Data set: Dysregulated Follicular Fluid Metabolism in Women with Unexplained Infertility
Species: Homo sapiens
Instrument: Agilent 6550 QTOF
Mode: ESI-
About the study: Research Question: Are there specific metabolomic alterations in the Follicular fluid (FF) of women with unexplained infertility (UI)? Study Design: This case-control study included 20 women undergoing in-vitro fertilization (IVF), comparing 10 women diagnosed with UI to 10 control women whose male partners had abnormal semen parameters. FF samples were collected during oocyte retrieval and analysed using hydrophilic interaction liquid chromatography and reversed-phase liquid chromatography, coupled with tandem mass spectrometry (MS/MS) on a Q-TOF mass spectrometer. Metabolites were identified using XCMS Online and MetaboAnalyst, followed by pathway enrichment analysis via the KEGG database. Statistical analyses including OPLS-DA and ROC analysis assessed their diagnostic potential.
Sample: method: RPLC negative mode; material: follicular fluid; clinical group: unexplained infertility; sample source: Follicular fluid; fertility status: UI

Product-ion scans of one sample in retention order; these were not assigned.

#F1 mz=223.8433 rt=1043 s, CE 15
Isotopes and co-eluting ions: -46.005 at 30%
141.861=23
143.861=76
145.859=22
151.893=21
168.869=21
179.838=33
181.834=22
185.870=23
187.867=100
189.863=17

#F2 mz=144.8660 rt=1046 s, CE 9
100.954=100
101.892=24
102.942=36
104.980=8
144.865=96

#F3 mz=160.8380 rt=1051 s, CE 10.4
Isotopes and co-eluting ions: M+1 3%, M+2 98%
116.902=23
116.919=24
116.947=30
117.929=10
118.925=52
125.854=7
142.987=24
143.859=23
160.836=100

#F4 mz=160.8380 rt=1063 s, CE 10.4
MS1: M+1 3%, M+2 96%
116.921=23
118.918=24
143.861=5
160.837=100

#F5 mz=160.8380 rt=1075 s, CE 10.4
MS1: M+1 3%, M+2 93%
119.918=20
120.932=3
144.863=32
145.890=33
160.836=100

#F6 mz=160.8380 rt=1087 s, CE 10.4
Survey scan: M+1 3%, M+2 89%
105.037=4
118.012=6
118.918=7
126.923=13
160.838=100

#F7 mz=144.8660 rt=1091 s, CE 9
100.924=21
100.949=36
144.862=100

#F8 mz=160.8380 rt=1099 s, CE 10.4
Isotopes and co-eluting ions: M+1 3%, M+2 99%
116.914=6
118.023=8
118.921=2
160.839=100

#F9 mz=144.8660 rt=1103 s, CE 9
102.950=12
144.865=100

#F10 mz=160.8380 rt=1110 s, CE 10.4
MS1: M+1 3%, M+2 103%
116.973=14
118.023=61
118.868=20
118.920=24
129.863=17
160.839=100

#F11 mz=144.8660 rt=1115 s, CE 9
144.852=15
144.867=100

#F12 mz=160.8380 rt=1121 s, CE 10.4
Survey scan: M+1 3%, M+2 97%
160.021=7
160.837=100
160.907=8

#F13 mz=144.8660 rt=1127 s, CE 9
100.945=54
102.947=51
107.980=16
144.867=100

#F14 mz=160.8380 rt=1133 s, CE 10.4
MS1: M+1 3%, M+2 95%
118.990=29
160.837=100

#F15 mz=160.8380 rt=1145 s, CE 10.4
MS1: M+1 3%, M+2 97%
116.923=12
119.042=4
120.117=2
160.837=100

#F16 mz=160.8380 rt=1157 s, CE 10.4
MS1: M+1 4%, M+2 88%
118.027=50
118.891=9
119.014=12
119.030=38
158.983=44
160.839=100

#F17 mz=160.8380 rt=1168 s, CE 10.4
114.902=11
116.917=5
117.996=10
118.024=16
160.838=100

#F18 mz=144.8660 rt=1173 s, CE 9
100.952=42
102.025=10
102.938=10
116.925=4
144.864=100

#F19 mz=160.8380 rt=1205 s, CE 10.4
160.805=8
160.837=100
160.885=2

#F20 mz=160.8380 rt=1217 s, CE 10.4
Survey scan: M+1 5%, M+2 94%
127.870=32
160.841=100

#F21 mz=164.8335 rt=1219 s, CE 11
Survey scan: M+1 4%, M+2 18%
120.931=56
132.846=15
132.863=12
164.831=100

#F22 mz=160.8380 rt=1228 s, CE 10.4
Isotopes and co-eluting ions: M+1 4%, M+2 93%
118.026=95
118.918=38
125.854=100
125.878=8

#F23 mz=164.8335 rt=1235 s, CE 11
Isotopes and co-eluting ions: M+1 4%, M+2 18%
120.934=7
122.915=15
125.005=9
132.859=4
138.939=27
164.833=100

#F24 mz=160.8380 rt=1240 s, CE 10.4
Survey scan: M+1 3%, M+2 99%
116.886=24
116.921=2
121.027=7
160.836=100

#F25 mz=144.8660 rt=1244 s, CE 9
104.994=52
105.359=5
144.865=100

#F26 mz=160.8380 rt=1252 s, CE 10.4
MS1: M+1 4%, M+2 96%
118.027=33
143.859=10
160.838=100

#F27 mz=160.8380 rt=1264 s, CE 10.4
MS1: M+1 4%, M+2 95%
116.891=3
116.908=6
118.021=5
118.895=8
119.032=13
143.863=6
160.838=100

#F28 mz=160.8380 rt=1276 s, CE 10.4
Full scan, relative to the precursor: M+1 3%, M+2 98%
118.027=30
120.029=11
140.938=25
160.836=100

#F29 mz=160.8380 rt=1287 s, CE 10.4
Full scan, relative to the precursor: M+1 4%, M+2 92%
118.027=4
133.024=16
142.983=8
160.838=100

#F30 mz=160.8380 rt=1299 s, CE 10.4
118.026=100

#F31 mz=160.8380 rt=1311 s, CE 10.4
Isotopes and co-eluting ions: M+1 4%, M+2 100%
133.048=9
160.836=100

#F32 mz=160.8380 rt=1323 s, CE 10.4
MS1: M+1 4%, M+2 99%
118.891=7
141.006=32
141.032=2
160.837=100

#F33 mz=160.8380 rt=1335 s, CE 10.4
118.021=25
127.980=2
160.838=100

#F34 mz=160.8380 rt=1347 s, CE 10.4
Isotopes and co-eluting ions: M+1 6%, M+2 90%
116.924=2
119.001=8
144.877=8
160.837=100

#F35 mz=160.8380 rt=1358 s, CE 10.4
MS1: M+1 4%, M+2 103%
117.019=24
118.025=19
127.870=17
145.887=14
160.837=100

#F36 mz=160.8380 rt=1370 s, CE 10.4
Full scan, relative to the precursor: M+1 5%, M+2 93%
118.991=9
136.618=15
160.838=100
